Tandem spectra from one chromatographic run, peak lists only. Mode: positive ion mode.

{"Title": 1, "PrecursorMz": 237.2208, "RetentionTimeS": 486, "mz_array": [237.218, 220.217, 219.210, 107.086, 121.101, 125.135, 149.129], "intensity_array": [100, 15, 13, 8, 7, 7, 4]}

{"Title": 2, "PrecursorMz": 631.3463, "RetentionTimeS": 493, "mz_array": [631.346, 371.099, 355.072, 511.396, 373.100, 629.411, 223.063, 512.404, 551.448, 628.377, 445.121, 190.128, 200.137, 372.112, 323.185, 193.084, 225.063, 281.253], "intensity_array": [100, 6, 6, 5, 4, 3, 3, 3, 3, 2, 2, 2, 2, 2, 2, 2, 2, 2]}

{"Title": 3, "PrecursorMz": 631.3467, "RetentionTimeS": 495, "mz_array": [631.345, 372.102, 371.107, 373.099, 629.407, 285.012, 511.400, 629.454, 223.059, 551.456, 357.075, 446.119, 305.253, 281.052, 287.018, 355.071, 356.072, 225.046], "intensity_array": [100, 24, 17, 16, 15, 13, 12, 11, 9, 8, 7, 7, 7, 6, 6, 6, 6, 6]}

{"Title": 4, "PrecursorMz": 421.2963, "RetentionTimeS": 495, "mz_array": [255.232, 149.057, 256.237, 105.033, 150.060, 295.223, 281.105, 185.136, 405.315, 180.109, 157.086, 283.248, 182.998, 217.086, 421.293, 419.337, 333.213, 83.085], "intensity_array": [100, 74, 16, 10, 10, 7, 6, 6, 5, 5, 5, 5, 5, 5, 5, 5, 5, 5]}

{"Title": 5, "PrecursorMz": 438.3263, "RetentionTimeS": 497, "mz_array": [149.057, 255.231, 150.064, 173.146, 217.044, 165.087, 185.114, 256.235, 438.332, 393.313, 195.065, 202.175, 149.135, 199.134, 239.235, 239.201, 203.175, 209.117], "intensity_array": [100, 100, 45, 38, 33, 33, 31, 29, 28, 27, 26, 26, 26, 25, 23, 22, 21, 20]}

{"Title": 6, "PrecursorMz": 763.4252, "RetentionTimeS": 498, "mz_array": [763.424, 643.478, 644.487, 663.499, 761.520, 345.204, 693.994, 362.237, 381.170, 311.302, 289.149, 446.254, 266.099, 715.459, 169.101, 288.147, 475.338, 659.481], "intensity_array": [100, 9, 8, 4, 3, 2, 2, 2, 2, 2, 2, 2, 2, 2, 2, 2, 2, 2]}

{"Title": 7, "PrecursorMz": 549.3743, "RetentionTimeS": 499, "mz_array": [549.375, 239.126, 547.399, 277.183, 546.387, 257.249, 211.172, 265.149, 532.468, 97.063, 229.121, 167.140, 222.085, 335.227, 295.185, 298.350, 337.303, 164.042], "intensity_array": [100, 25, 17, 9, 8, 6, 6, 6, 6, 6, 6, 5, 5, 5, 5, 5, 5, 5]}

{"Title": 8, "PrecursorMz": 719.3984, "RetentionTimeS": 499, "mz_array": [719.401, 599.449, 717.487, 117.090, 133.089, 600.453, 420.235, 610.259, 397.383, 639.514, 244.167, 546.446, 416.294, 357.107, 555.398, 99.043, 311.300, 620.463], "intensity_array": [100, 11, 11, 9, 6, 6, 4, 4, 4, 4, 4, 4, 4, 4, 4, 3, 3, 3]}

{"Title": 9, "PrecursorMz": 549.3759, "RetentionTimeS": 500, "mz_array": [549.379, 547.391, 177.110, 239.128, 133.101, 221.152, 532.483, 280.246, 179.107, 281.736, 109.099, 325.288, 306.184, 136.123, 533.368, 153.124, 401.315, 217.112], "intensity_array": [100, 13, 10, 7, 7, 7, 6, 6, 5, 5, 5, 5, 5, 5, 5, 5, 4, 4]}

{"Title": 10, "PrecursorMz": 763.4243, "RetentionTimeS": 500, "mz_array": [763.427, 761.504, 267.120, 643.474, 599.438, 167.108, 251.183, 179.142, 203.131, 97.064, 761.566, 405.220, 133.090, 318.218, 117.093, 250.181, 760.525, 343.182], "intensity_array": [100, 9, 6, 6, 5, 5, 5, 5, 5, 4, 4, 4, 4, 4, 4, 4, 4, 4]}

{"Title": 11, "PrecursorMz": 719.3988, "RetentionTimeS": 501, "mz_array": [719.395, 117.090, 175.136, 599.441, 715.485, 717.570, 157.122, 469.297, 703.512, 600.459, 717.463, 619.417, 533.364, 716.496, 149.136, 233.164, 337.100, 604.490], "intensity_array": [100, 27, 19, 13, 10, 10, 10, 9, 9, 8, 8, 7, 7, 7, 7, 7, 7, 6]}

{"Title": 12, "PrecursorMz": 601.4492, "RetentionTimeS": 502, "mz_array": [273.186, 583.440, 601.458, 311.261, 599.431, 274.191, 584.450, 347.224, 245.187, 288.270, 259.164, 221.117, 284.162, 220.103, 297.247, 159.083, 295.228, 289.172], "intensity_array": [100, 87, 66, 48, 25, 23, 20, 18, 14, 10, 10, 9, 9, 8, 8, 8, 8, 8]}

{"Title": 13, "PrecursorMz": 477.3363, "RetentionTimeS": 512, "mz_array": [477.341, 475.257, 98.986, 163.077, 95.081, 251.054, 236.241, 475.299, 344.294, 165.169, 198.159, 197.119, 435.351, 157.105, 276.183, 202.098, 441.362, 168.112], "intensity_array": [100, 16, 16, 13, 12, 11, 11, 10, 10, 10, 10, 9, 9, 8, 8, 8, 8, 8]}

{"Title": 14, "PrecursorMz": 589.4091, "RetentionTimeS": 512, "mz_array": [589.412, 273.187, 572.435, 299.253, 571.434, 347.226, 587.437, 587.392, 333.169, 260.216, 586.421, 211.173, 283.276, 287.195, 291.205, 308.194, 179.068, 217.119], "intensity_array": [100, 65, 61, 38, 38, 34, 29, 26, 23, 19, 18, 18, 18, 17, 17, 17, 17, 16]}

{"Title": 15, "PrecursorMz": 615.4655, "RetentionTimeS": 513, "mz_array": [287.205, 311.256, 597.446, 598.459, 427.356, 362.241, 613.445, 288.204, 315.245, 613.299, 233.118, 411.357, 135.115, 259.209, 179.073, 269.193, 337.283, 256.243], "intensity_array": [100, 44, 29, 25, 23, 17, 16, 15, 12, 10, 9, 8, 8, 8, 7, 7, 7, 7]}

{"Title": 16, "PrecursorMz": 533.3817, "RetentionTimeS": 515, "mz_array": [533.382, 531.375, 308.264, 241.219, 245.233, 163.145, 117.092, 240.092, 173.132, 254.250, 135.081, 259.211, 289.186, 135.115, 496.335, 530.445, 516.495, 211.093], "intensity_array": [100, 11, 8, 7, 7, 6, 6, 5, 5, 4, 4, 4, 4, 4, 4, 4, 4, 3]}

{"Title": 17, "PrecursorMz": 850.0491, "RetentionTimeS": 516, "mz_array": [808.008, 850.049, 809.005, 675.990, 810.010, 563.967, 431.945, 635.964, 847.617, 676.982, 483.317, 451.963, 471.966, 534.379, 228.916, 543.959, 391.941, 227.926], "intensity_array": [100, 49, 36, 28, 11, 10, 9, 8, 7, 7, 6, 6, 6, 6, 5, 5, 5, 5]}

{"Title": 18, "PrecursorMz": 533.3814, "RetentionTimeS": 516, "mz_array": [533.383, 531.363, 531.396, 111.118, 516.474, 515.463, 173.137, 85.063, 186.157, 475.294, 312.192, 279.160, 187.158, 255.148, 364.176, 367.282, 270.251, 235.125], "intensity_array": [100, 14, 14, 11, 11, 6, 5, 5, 5, 5, 4, 4, 4, 4, 4, 4, 4, 4]}

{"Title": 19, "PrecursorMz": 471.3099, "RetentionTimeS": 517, "mz_array": [471.309, 469.388, 250.252, 469.245, 468.385, 435.366, 451.433, 468.471, 389.390, 453.372, 95.042, 141.093, 137.137, 215.146, 345.338, 155.068, 123.115, 281.249], "intensity_array": [100, 39, 8, 6, 5, 4, 4, 4, 4, 4, 4, 3, 3, 3, 3, 3, 3, 3]}

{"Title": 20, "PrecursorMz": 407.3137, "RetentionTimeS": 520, "mz_array": [407.309, 235.149, 327.184, 93.069, 139.112, 241.185, 193.126, 405.364, 405.168, 225.085, 391.170, 133.099, 291.156, 371.203, 397.378, 334.163, 349.193, 329.234], "intensity_array": [100, 13, 12, 12, 11, 11, 11, 11, 11, 9, 8, 7, 7, 7, 7, 6, 6, 6]}

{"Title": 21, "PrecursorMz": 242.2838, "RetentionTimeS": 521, "mz_array": [242.282, 183.139, 185.149, 200.198, 142.166], "intensity_array": [100, 15, 11, 7, 3]}

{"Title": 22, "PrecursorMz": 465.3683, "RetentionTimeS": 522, "mz_array": [465.363, 163.074, 149.059, 463.344, 269.246, 297.090, 173.134, 283.263, 227.041, 238.224, 207.136, 98.066, 209.032, 93.067, 168.100, 225.259, 299.081, 121.102], "intensity_array": [100, 28, 25, 19, 17, 17, 16, 16, 12, 12, 12, 11, 11, 11, 10, 10, 10, 10]}

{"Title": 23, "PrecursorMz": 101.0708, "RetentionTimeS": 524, "mz_array": [101.071, 100.113, 100.076, 101.117], "intensity_array": [100, 41, 28, 5]}

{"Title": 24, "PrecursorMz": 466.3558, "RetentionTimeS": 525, "mz_array": [283.264, 149.059, 284.279, 269.243, 109.099, 165.118, 433.286, 121.059, 163.077, 99.048, 225.055, 193.164, 299.262, 161.131, 209.138, 237.216, 404.346, 133.098], "intensity_array": [100, 48, 31, 28, 27, 25, 25, 24, 23, 20, 19, 18, 18, 17, 17, 16, 16, 16]}

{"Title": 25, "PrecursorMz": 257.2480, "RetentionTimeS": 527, "mz_array": [257.250, 125.129, 104.077, 163.137, 241.164, 159.134, 143.113, 240.222, 103.075, 125.094, 239.215, 187.179, 239.166], "intensity_array": [100, 8, 8, 7, 6, 6, 6, 5, 5, 4, 3, 3, 2]}

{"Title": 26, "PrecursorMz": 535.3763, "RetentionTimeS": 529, "mz_array": [309.278, 149.059, 282.278, 163.076, 295.261, 310.283, 150.063, 105.033, 211.095, 115.075, 533.450, 475.334, 227.199, 283.296, 307.110, 497.295, 197.116, 363.273], "intensity_array": [100, 73, 51, 46, 43, 23, 18, 16, 12, 9, 9, 8, 8, 8, 8, 7, 7, 7]}

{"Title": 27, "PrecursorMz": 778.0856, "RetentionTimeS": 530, "mz_array": [693.991, 778.081, 736.040, 317.939, 561.970, 694.990, 541.961, 292.296, 420.002, 737.034, 365.136, 225.931, 220.970, 249.156, 429.946, 581.990, 173.161, 297.922], "intensity_array": [100, 30, 29, 13, 12, 11, 9, 6, 5, 5, 5, 4, 4, 4, 4, 4, 4, 4]}

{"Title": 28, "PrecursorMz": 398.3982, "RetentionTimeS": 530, "mz_array": [398.394, 382.403, 199.070, 211.203, 321.316, 101.093, 124.086, 97.090, 171.138, 171.076, 121.099, 203.142, 157.129, 191.146, 237.099, 308.162, 340.336, 299.164], "intensity_array": [100, 56, 27, 18, 16, 14, 13, 12, 12, 12, 12, 11, 11, 11, 11, 10, 10, 9]}

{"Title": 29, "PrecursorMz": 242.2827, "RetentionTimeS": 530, "mz_array": [242.280, 101.065, 183.138, 200.081, 167.109, 197.155, 168.105, 223.199, 110.101, 223.168], "intensity_array": [100, 20, 20, 15, 14, 13, 12, 11, 9, 8]}

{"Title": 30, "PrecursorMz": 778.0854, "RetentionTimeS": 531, "mz_array": [693.993, 778.093, 736.032, 694.999, 317.935, 561.967, 429.947, 541.962, 737.044, 409.962, 449.953, 315.942, 325.181, 775.542, 213.129, 204.079, 246.925, 149.093], "intensity_array": [100, 31, 19, 18, 10, 9, 8, 8, 8, 6, 4, 4, 4, 4, 3, 3, 3, 3]}

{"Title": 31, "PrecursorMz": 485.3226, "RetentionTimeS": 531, "mz_array": [485.326, 236.235, 264.266, 464.447, 129.058, 235.166, 243.155, 250.182, 360.208, 121.064, 465.446, 159.119, 181.165, 468.301, 482.268, 269.250, 135.118, 123.038], "intensity_array": [100, 17, 16, 12, 8, 7, 6, 6, 6, 6, 6, 6, 5, 5, 5, 5, 5, 5]}

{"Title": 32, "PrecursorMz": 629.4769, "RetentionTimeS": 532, "mz_array": [273.187, 611.472, 301.221, 274.190, 612.473, 339.282, 629.480, 376.262, 273.229, 325.275, 375.251, 411.359, 627.476, 613.468, 95.088, 295.224, 303.232, 283.096], "intensity_array": [100, 55, 40, 21, 18, 17, 17, 9, 8, 7, 7, 6, 6, 6, 6, 6, 5, 5]}

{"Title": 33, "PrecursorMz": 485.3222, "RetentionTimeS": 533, "mz_array": [485.321, 264.266, 483.251, 236.236, 93.065, 323.224, 173.074, 95.081, 153.091, 464.456, 269.252, 470.653, 113.054, 241.220, 256.236, 209.205, 157.082, 208.215], "intensity_array": [100, 11, 7, 6, 5, 4, 4, 4, 4, 4, 3, 3, 3, 3, 3, 3, 3, 3]}

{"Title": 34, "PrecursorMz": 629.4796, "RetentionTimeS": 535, "mz_array": [301.220, 611.470, 311.260, 627.485, 273.184, 612.473, 299.197, 313.273, 111.079, 302.229, 312.259, 281.244, 376.260, 115.070, 629.479, 179.187, 339.281, 350.249], "intensity_array": [100, 66, 57, 52, 42, 41, 33, 30, 27, 26, 24, 19, 19, 18, 18, 16, 16, 16]}

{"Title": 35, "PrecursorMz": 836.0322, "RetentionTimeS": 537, "mz_array": [836.036, 807.999, 299.924, 675.980, 115.071, 247.933, 319.932, 420.996, 257.145, 241.217, 655.990, 808.996, 543.961, 173.160, 258.963, 668.607, 363.252, 676.980], "intensity_array": [100, 59, 14, 14, 13, 11, 11, 11, 11, 11, 10, 10, 10, 10, 9, 9, 8, 8]}

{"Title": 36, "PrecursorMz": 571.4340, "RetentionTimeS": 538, "mz_array": [281.248, 317.212, 273.188, 571.434, 283.255, 301.213, 253.220, 111.076, 255.227, 311.257, 343.220, 297.243, 211.038, 282.251, 345.247, 175.115, 118.091, 175.132], "intensity_array": [100, 81, 72, 26, 18, 16, 16, 9, 8, 8, 8, 8, 7, 7, 7, 6, 6, 6]}

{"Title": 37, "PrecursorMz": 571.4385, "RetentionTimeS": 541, "mz_array": [273.189, 317.216, 281.246, 571.435, 253.217, 282.253, 318.214, 125.098, 158.121, 453.377, 254.168, 268.198, 293.205, 215.157, 200.147, 317.684, 319.207, 334.964], "intensity_array": [100, 83, 65, 43, 43, 31, 29, 21, 18, 18, 16, 16, 16, 16, 15, 15, 14, 14]}

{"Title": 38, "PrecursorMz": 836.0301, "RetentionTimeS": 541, "mz_array": [836.030, 807.997, 675.985, 431.944, 543.942, 319.938, 225.183, 117.087, 234.185, 809.002, 173.152, 229.929, 265.210, 475.263, 245.925, 693.462, 284.267, 192.107], "intensity_array": [100, 39, 19, 12, 10, 10, 10, 9, 9, 9, 8, 8, 8, 8, 8, 7, 7, 7]}

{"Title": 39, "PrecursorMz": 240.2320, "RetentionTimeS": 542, "mz_array": [240.234, 160.086, 205.187, 95.062], "intensity_array": [100, 12, 12, 11]}

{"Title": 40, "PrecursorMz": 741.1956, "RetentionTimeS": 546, "mz_array": [299.064, 503.115, 300.065, 359.030, 429.097, 281.053, 355.066, 504.111, 239.097, 345.977, 415.051, 240.094, 285.012, 282.051, 430.086, 175.135, 356.070, 166.131], "intensity_array": [100, 52, 32, 31, 27, 26, 22, 21, 20, 19, 18, 16, 14, 14, 14, 13, 13, 12]}

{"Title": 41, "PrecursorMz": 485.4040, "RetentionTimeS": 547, "mz_array": [271.173, 253.161, 189.163, 273.169, 257.207, 277.215, 243.207, 213.112, 285.250, 255.201, 448.299, 119.089, 272.175, 93.075, 482.467, 281.249, 362.327, 165.065], "intensity_array": [100, 21, 20, 19, 18, 9, 9, 8, 8, 8, 7, 7, 7, 7, 6, 6, 6, 6]}

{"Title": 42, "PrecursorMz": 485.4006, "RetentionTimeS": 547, "mz_array": [271.173, 485.400, 189.165, 257.211, 253.160, 254.181, 165.128, 466.401, 272.176, 263.043, 483.530, 139.081, 186.086, 124.090, 250.113, 259.205, 203.124, 184.166], "intensity_array": [100, 96, 16, 13, 11, 7, 6, 6, 6, 5, 5, 5, 5, 4, 4, 4, 4, 4]}

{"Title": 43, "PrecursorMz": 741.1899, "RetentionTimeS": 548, "mz_array": [299.064, 301.058, 503.113, 355.069, 505.101, 429.083, 359.033, 281.049, 300.057, 430.084, 415.036, 117.091, 259.254, 235.176, 221.080, 357.068, 239.096, 739.499], "intensity_array": [100, 59, 55, 42, 40, 39, 39, 34, 28, 19, 18, 17, 17, 16, 16, 16, 15, 14]}

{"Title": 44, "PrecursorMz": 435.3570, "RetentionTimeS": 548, "mz_array": [98.983, 157.125, 249.997, 399.255, 161.027, 84.080, 125.131, 214.984, 239.155, 109.106, 228.999, 208.173, 125.096, 109.065, 267.168, 179.122, 322.235, 359.256], "intensity_array": [100, 14, 13, 12, 12, 12, 11, 11, 11, 10, 10, 10, 9, 9, 9, 8, 8, 6]}

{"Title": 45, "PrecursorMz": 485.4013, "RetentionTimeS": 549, "mz_array": [271.172, 485.403, 272.174, 125.057, 105.073, 325.249, 143.067, 243.181, 191.148, 387.186, 296.051, 121.102, 229.166, 315.232, 183.172, 194.121, 177.116, 203.106], "intensity_array": [100, 57, 19, 13, 11, 7, 7, 7, 7, 7, 6, 6, 6, 6, 6, 6, 5, 5]}

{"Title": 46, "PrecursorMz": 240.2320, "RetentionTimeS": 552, "mz_array": [240.236, 221.120, 123.076, 105.068, 149.096, 183.104, 145.101, 181.153, 223.141], "intensity_array": [100, 12, 11, 11, 11, 10, 10, 8, 8]}

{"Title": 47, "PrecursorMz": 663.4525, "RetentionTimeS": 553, "mz_array": [663.462, 495.276, 607.398, 551.336, 439.214, 383.153, 327.076, 608.404, 496.284, 552.333, 552.355, 440.216, 384.147, 251.047, 328.078, 553.342, 497.280, 551.413], "intensity_array": [100, 52, 45, 31, 28, 27, 21, 14, 14, 11, 10, 9, 6, 4, 4, 3, 3, 3]}

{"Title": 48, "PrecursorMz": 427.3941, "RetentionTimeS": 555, "mz_array": [427.389, 95.085, 179.185, 409.413, 167.111, 111.115, 119.082, 109.100, 425.374, 121.094, 139.154, 283.227, 123.119, 205.180, 299.271, 110.103, 135.118, 213.190], "intensity_array": [100, 69, 51, 45, 40, 38, 34, 34, 32, 31, 31, 28, 26, 26, 26, 24, 24, 23]}

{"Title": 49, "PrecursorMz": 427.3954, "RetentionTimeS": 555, "mz_array": [427.401, 111.118, 409.391, 109.108, 165.090, 107.082, 189.163, 425.319, 359.301, 127.147, 407.368, 363.355, 264.235, 410.416, 425.412, 151.137, 207.157, 259.249], "intensity_array": [100, 34, 31, 28, 26, 24, 22, 21, 20, 20, 20, 15, 15, 15, 15, 14, 14, 14]}

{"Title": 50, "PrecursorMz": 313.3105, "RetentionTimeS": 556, "mz_array": [313.313, 285.283, 286.290, 303.293, 157.094, 110.091, 181.036, 149.065, 189.136, 237.137, 159.056, 294.208, 311.193, 267.155, 296.163, 269.218, 151.152, 311.265], "intensity_array": [100, 48, 31, 22, 17, 16, 16, 14, 14, 13, 12, 12, 11, 11, 11, 11, 11, 11]}

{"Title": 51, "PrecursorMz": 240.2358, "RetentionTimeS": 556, "mz_array": [121.101, 163.072, 205.165, 105.033, 123.077, 223.132, 222.152, 107.083, 99.037], "intensity_array": [100, 72, 68, 66, 60, 57, 55, 53, 40]}

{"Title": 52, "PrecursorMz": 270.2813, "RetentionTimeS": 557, "mz_array": [270.280, 116.107, 214.165, 167.140, 195.135, 234.118, 85.062, 251.201, 129.088, 135.116, 161.129, 233.114, 113.096, 111.114, 233.193, 191.098], "intensity_array": [100, 21, 19, 18, 17, 17, 16, 16, 16, 14, 13, 12, 11, 9, 8, 5]}

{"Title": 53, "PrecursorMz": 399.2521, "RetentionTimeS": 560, "mz_array": [299.164, 399.246, 199.072, 201.181, 111.127, 149.056, 125.085, 321.153, 305.201, 225.085, 381.192, 123.114, 273.186, 300.170, 181.156, 295.187, 251.165, 397.341], "intensity_array": [100, 62, 43, 32, 31, 28, 25, 24, 24, 21, 20, 20, 20, 20, 18, 18, 17, 17]}

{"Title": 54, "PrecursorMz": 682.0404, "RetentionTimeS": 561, "mz_array": [597.949, 640.000, 599.944, 679.556, 598.935, 256.243, 95.086, 682.034, 233.981, 175.142, 373.924, 449.312, 597.881, 115.114, 211.126, 253.179, 467.944, 664.559], "intensity_array": [100, 39, 37, 35, 29, 17, 17, 17, 16, 15, 14, 14, 14, 13, 13, 13, 13, 12]}

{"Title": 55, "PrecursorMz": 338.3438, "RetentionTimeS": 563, "mz_array": [338.345, 109.100, 153.091, 85.065, 95.081, 246.164, 189.111, 139.150, 125.086, 225.155, 275.279, 193.157, 165.173, 85.025, 321.206, 225.034, 301.179, 293.196], "intensity_array": [100, 30, 23, 22, 21, 21, 21, 20, 18, 18, 17, 17, 16, 15, 15, 14, 13, 13]}

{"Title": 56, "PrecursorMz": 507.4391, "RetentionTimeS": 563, "mz_array": [280.264, 489.438, 264.271, 492.489, 253.220, 490.444, 235.210, 299.277, 129.090, 217.196, 236.242, 125.138, 220.218, 267.141, 283.293, 332.308, 91.061, 183.214], "intensity_array": [100, 77, 45, 45, 36, 32, 30, 25, 22, 20, 18, 17, 16, 16, 15, 15, 15, 14]}

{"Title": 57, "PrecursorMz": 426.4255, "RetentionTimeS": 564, "mz_array": [426.424, 97.104, 143.103, 191.101, 397.354, 239.234, 424.445, 361.351, 209.155, 410.392, 379.358, 171.133, 409.431, 175.116, 111.118, 175.087, 363.367, 352.327], "intensity_array": [100, 16, 13, 11, 11, 11, 10, 10, 10, 9, 9, 9, 8, 8, 8, 7, 7, 6]}

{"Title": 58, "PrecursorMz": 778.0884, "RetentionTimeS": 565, "mz_array": [693.987, 736.030, 561.967, 694.997, 449.958, 269.247, 737.047, 227.208, 117.090, 541.955, 318.941, 255.231, 579.984, 409.946, 292.294, 242.937, 175.128, 243.949], "intensity_array": [100, 24, 13, 11, 8, 8, 5, 5, 4, 4, 3, 3, 3, 3, 3, 3, 3, 3]}

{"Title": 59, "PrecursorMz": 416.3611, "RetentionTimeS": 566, "mz_array": [416.362, 191.104, 177.093, 151.076, 199.095, 291.241, 157.091, 153.156, 249.190, 192.112, 396.391, 165.081, 249.154, 243.119, 205.125, 414.248, 178.095, 248.164], "intensity_array": [100, 14, 13, 12, 6, 6, 6, 5, 5, 5, 5, 4, 4, 4, 3, 3, 3, 3]}

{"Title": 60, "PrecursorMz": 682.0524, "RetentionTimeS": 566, "mz_array": [597.958, 601.466, 173.161, 597.913, 639.991, 282.266, 117.092, 599.942, 598.963, 217.196, 124.082, 233.173, 239.144, 448.947, 341.207, 350.254, 376.354, 259.904], "intensity_array": [100, 96, 61, 58, 57, 40, 36, 35, 32, 32, 30, 29, 29, 29, 26, 26, 26, 25]}

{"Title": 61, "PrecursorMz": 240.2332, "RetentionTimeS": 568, "mz_array": [240.235, 187.113, 223.134, 164.078, 121.102, 200.119], "intensity_array": [100, 10, 9, 8, 7, 5]}

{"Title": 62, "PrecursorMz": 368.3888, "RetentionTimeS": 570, "mz_array": [368.388, 88.077, 194.150, 312.333, 242.249, 109.064, 163.148, 285.267, 352.287, 114.094, 350.292, 143.113, 287.274, 341.372, 273.277, 240.067, 272.755, 189.099], "intensity_array": [100, 7, 5, 5, 4, 4, 4, 4, 4, 4, 4, 4, 3, 2, 2, 2, 1, 1]}

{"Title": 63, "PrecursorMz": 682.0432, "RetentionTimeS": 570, "mz_array": [597.948, 233.175, 639.991, 682.045, 599.970, 598.958, 373.928, 599.928, 641.003, 540.908, 246.933, 263.894, 368.392, 204.152, 291.226, 649.481, 231.142, 625.468], "intensity_array": [100, 48, 41, 37, 33, 32, 30, 26, 24, 22, 19, 19, 19, 19, 18, 18, 17, 16]}

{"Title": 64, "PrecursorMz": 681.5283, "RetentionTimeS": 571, "mz_array": [681.526, 597.953, 599.955, 241.902, 445.922, 115.075, 281.252, 491.401, 679.633, 310.306, 137.093, 327.084, 99.079, 679.581, 265.266, 598.953, 310.279, 257.245], "intensity_array": [100, 39, 13, 8, 5, 5, 5, 5, 4, 4, 4, 4, 4, 4, 4, 4, 3, 3]}

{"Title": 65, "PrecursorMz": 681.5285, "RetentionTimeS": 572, "mz_array": [681.532, 597.951, 281.242, 639.996, 241.903, 115.112, 235.987, 307.141, 678.579, 115.075, 599.939, 679.456, 679.961, 603.460, 401.230, 598.950, 261.224, 427.952], "intensity_array": [100, 18, 7, 7, 6, 6, 5, 4, 4, 4, 4, 4, 4, 3, 3, 3, 3, 3]}

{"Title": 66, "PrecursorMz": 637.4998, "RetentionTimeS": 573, "mz_array": [637.503, 635.523, 184.077, 93.071, 475.359, 250.252, 308.300, 234.001, 284.991, 250.191, 635.397, 256.231, 494.358, 124.088, 137.133, 354.346, 337.278, 441.260], "intensity_array": [100, 8, 7, 7, 6, 6, 6, 5, 5, 4, 4, 4, 4, 4, 4, 4, 4, 4]}

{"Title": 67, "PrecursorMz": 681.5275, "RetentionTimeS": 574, "mz_array": [681.527, 597.949, 640.000, 679.469, 264.269, 283.260, 282.254, 445.932, 497.968, 250.249, 349.255, 514.978, 249.941, 598.925, 139.115, 195.087, 225.146, 231.983], "intensity_array": [100, 37, 17, 13, 12, 10, 9, 9, 8, 8, 8, 8, 7, 7, 7, 6, 6, 6]}

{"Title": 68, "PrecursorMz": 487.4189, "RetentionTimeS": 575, "mz_array": [273.186, 487.412, 274.195, 227.198, 245.153, 257.228, 233.224, 137.131, 91.056, 137.100, 295.216, 257.173, 273.250, 251.240, 97.097, 183.206, 371.222, 261.264], "intensity_array": [100, 76, 33, 24, 18, 17, 16, 16, 14, 14, 14, 13, 13, 12, 12, 12, 11, 9]}

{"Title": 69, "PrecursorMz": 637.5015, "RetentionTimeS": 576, "mz_array": [637.499, 635.512, 113.062, 282.254, 195.136, 286.274, 327.298, 109.064, 634.543, 413.368, 245.185, 98.986, 193.170, 337.272, 175.127, 243.212, 634.425, 383.284], "intensity_array": [100, 8, 6, 5, 4, 4, 4, 4, 4, 4, 4, 4, 4, 3, 3, 3, 3, 3]}

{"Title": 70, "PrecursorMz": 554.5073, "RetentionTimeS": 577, "mz_array": [264.266, 536.502, 281.258, 283.272, 551.514, 537.489, 552.489, 271.199, 267.237, 97.096, 157.124, 237.210, 300.292, 253.214, 283.226, 252.258, 282.242, 295.191], "intensity_array": [100, 66, 56, 55, 40, 39, 32, 31, 27, 26, 26, 25, 24, 23, 22, 21, 21, 21]}

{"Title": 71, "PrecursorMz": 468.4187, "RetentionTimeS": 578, "mz_array": [468.418, 466.493, 191.182, 421.355, 466.376, 135.116, 109.104, 164.150, 97.101, 96.088, 180.187, 334.361, 93.075, 212.204, 268.229, 189.162, 193.185, 237.046], "intensity_array": [100, 11, 7, 7, 6, 6, 6, 5, 5, 5, 5, 5, 4, 4, 4, 4, 4, 4]}

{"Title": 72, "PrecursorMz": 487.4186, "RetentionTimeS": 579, "mz_array": [487.422, 273.190, 245.161, 301.219, 190.167, 485.206, 410.410, 275.193, 195.178, 137.007, 255.249, 203.129, 197.083, 410.383, 110.101, 485.387, 355.348, 269.265], "intensity_array": [100, 97, 18, 17, 13, 13, 13, 12, 11, 11, 10, 10, 9, 9, 8, 8, 8, 8]}

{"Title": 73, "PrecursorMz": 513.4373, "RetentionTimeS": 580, "mz_array": [513.434, 271.176, 272.180, 253.218, 267.229, 225.198, 287.238, 299.200, 99.042, 271.214, 285.252, 511.233, 124.088, 121.103, 239.209, 273.168, 270.253, 233.155], "intensity_array": [100, 56, 29, 17, 16, 10, 10, 10, 10, 10, 10, 9, 8, 8, 8, 8, 7, 7]}

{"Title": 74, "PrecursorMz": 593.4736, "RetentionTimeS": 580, "mz_array": [593.475, 311.319, 163.150, 229.160, 299.064, 575.494, 311.258, 283.233, 310.307, 129.074, 177.163, 177.111, 277.215, 356.057, 367.298, 558.525, 309.218, 355.066], "intensity_array": [100, 11, 11, 10, 9, 9, 8, 8, 8, 7, 7, 7, 7, 7, 7, 7, 7, 6]}

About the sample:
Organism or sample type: Homo sapiens
MS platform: maXis
Preparation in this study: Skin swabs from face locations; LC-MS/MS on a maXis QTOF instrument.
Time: day 1, 4 hours after first use
Material: facial skin swab
Treatment: Colgate facial cleanser
Study: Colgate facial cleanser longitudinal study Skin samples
